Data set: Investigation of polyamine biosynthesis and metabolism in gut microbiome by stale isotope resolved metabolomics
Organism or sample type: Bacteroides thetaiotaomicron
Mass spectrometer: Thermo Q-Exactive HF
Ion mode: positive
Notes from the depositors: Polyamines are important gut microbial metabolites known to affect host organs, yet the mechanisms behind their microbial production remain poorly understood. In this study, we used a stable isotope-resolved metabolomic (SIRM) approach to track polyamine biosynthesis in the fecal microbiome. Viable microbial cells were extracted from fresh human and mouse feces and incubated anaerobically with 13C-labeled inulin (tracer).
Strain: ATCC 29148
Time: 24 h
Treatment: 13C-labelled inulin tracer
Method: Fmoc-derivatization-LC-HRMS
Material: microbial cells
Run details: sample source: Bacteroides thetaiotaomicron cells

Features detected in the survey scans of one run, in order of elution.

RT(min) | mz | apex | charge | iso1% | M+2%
1.04 | 160.995 | 1.7e6 | - | - | -
1.04 | 161.018 | 1.7e6 | - | - | -
1.04 | 298.027 | 1.1e6 | - | - | -
1.04 | 271.114 | 8.9e5 | - | - | -
1.05 | 318.165 | 7.7e6 | - | - | -
1.05 | 312.981 | 2.3e6 | - | - | -
1.05 | 347.059 | 1.8e6 | - | - | -
1.05 | 722.049 | 1.5e6 | - | - | -
1.05 | 273.121 | 1.5e6 | - | - | -
1.05 | 448.031 | 1.3e6 | - | - | -
1.05 | 180.991 | 1.2e6 | - | - | -
1.05 | 640.014 | 1.2e6 | - | - | -
1.05 | 505.223 | 1.1e6 | - | - | -
1.05 | 207.074 | 9.9e5 | - | - | -
1.05 | 913.030 | 8.6e5 | - | - | -
1.06 | 362.191 | 2.8e6 | 2 | 49 | -
1.06 | 159.009 | 1.9e6 | - | - | -
1.07 | 845.042 | 6.1e6 | 1 | 29 | -
1.07 | 124.039 | 5.6e6 | - | - | -
1.07 | 412.034 | 3.9e6 | 1 | 19 | -
1.07 | 311.023 | 3.6e6 | - | - | -
1.07 | 129.066 | 2.8e6 | - | - | -
1.07 | 150.058 | 2.1e6 | - | - | -
1.07 | 300.700 | 2.0e6 | - | - | -
1.07 | 660.087 | 1.7e6 | - | - | -
1.07 | 309.182 | 1.5e6 | - | - | -
1.07 | 180.088 | 1.3e6 | - | - | -
1.07 | 391.745 | 1.3e6 | - | - | -
1.07 | 218.212 | 1.1e6 | - | - | -
1.07 | 372.097 | 8.1e5 | - | - | -
1.08 | 113.035 | 7.9e6 | - | - | -
1.08 | 234.085 | 6.6e6 | - | - | -
1.08 | 541.262 | 6.5e6 | 1 | 23 | -
1.08 | 387.125 | 5.1e6 | - | - | -
1.08 | 333.158 | 4.2e6 | - | - | -
1.08 | 484.068 | 3.9e6 | 1 | 26 | -
1.08 | 454.213 | 2.3e6 | - | - | -
1.08 | 386.070 | 2.3e6 | - | - | -
1.08 | 295.196 | 2.1e6 | 3 | 41 | -
1.08 | 701.393 | 2.1e6 | - | - | -
1.08 | 585.040 | 1.8e6 | - | - | -
1.08 | 177.970 | 1.3e6 | - | - | -
1.08 | 272.186 | 1.3e6 | - | - | -
1.08 | 288.149 | 1.3e6 | - | - | -
1.08 | 380.885 | 1.2e6 | - | - | -
1.08 | 586.999 | 1.2e6 | - | - | -
1.08 | 422.112 | 1.1e6 | - | - | -
1.08 | 252.166 | 1.1e6 | - | - | -
1.08 | 164.093 | 1.1e6 | - | - | -
1.08 | 547.100 | 8.9e5 | - | - | -
1.08 | 673.341 | 8.8e5 | - | - | -
1.08 | 402.125 | 8.5e5 | - | - | -
1.08 | 331.707 | 8.1e5 | - | - | -
1.09 | 497.236 | 7.4e6 | 1 | 26 | -
1.09 | 326.194 | 6.0e6 | - | - | -
1.09 | 179.086 | 3.8e6 | - | - | -
1.09 | 209.126 | 3.3e6 | - | - | -
1.09 | 344.207 | 2.5e6 | - | - | -
1.09 | 378.202 | 2.3e6 | - | - | -
1.09 | 758.086 | 2.0e6 | - | - | -
1.09 | 629.314 | 1.9e6 | - | - | -
1.09 | 342.875 | 1.8e6 | - | - | -
1.09 | 416.285 | 1.6e6 | - | - | -
1.09 | 292.694 | 1.4e6 | - | - | -
1.09 | 313.798 | 1.3e6 | - | - | -
1.09 | 256.177 | 1.3e6 | - | - | -
1.09 | 372.259 | 1.2e6 | - | - | -
1.09 | 495.108 | 1.1e6 | - | - | -
1.09 | 552.279 | 1.1e6 | - | - | -
1.09 | 245.186 | 1.1e6 | - | - | -
1.09 | 351.200 | 1.1e6 | - | - | -
1.09 | 308.696 | 9.4e5 | - | - | -
1.09 | 797.096 | 9.3e5 | - | - | -
1.09 | 504.338 | 9.2e5 | - | - | -
1.09 | 248.101 | 9.1e5 | - | - | -
1.09 | 308.122 | 9.0e5 | - | - | -
1.09 | 183.092 | 8.7e5 | - | - | -
1.09 | 510.211 | 8.3e5 | - | - | -
1.09 | 501.097 | 7.8e5 | - | - | -
1.10 | 316.212 | 7.7e6 | 1 | 20 | -
1.10 | 217.105 | 6.6e6 | - | - | -
1.10 | 477.271 | 4.2e6 | 1 | 33 | -
1.10 | 523.079 | 3.9e6 | 1 | 26 | -
1.10 | 195.113 | 3.5e6 | - | - | -
1.10 | 275.025 | 3.4e6 | - | - | -
1.10 | 435.125 | 3.4e6 | - | - | -
1.10 | 585.288 | 3.1e6 | 1 | 36 | -
1.10 | 116.071 | 3.1e6 | - | - | -
1.10 | 231.113 | 2.9e6 | - | - | -
1.10 | 476.307 | 2.9e6 | - | - | -
1.10 | 621.077 | 2.6e6 | - | - | -
1.10 | 401.141 | 2.5e6 | - | - | -
1.10 | 356.137 | 2.5e6 | - | - | -
1.10 | 86.097 | 2.5e6 | - | - | -
1.10 | 290.591 | 2.4e6 | - | - | -
1.10 | 131.049 | 2.2e6 | - | - | -
1.10 | 557.990 | 2.1e6 | - | - | -
1.10 | 210.980 | 2.1e6 | - | - | -
1.10 | 290.791 | 2.0e6 | - | - | -
1.10 | 149.060 | 2.0e6 | - | - | -
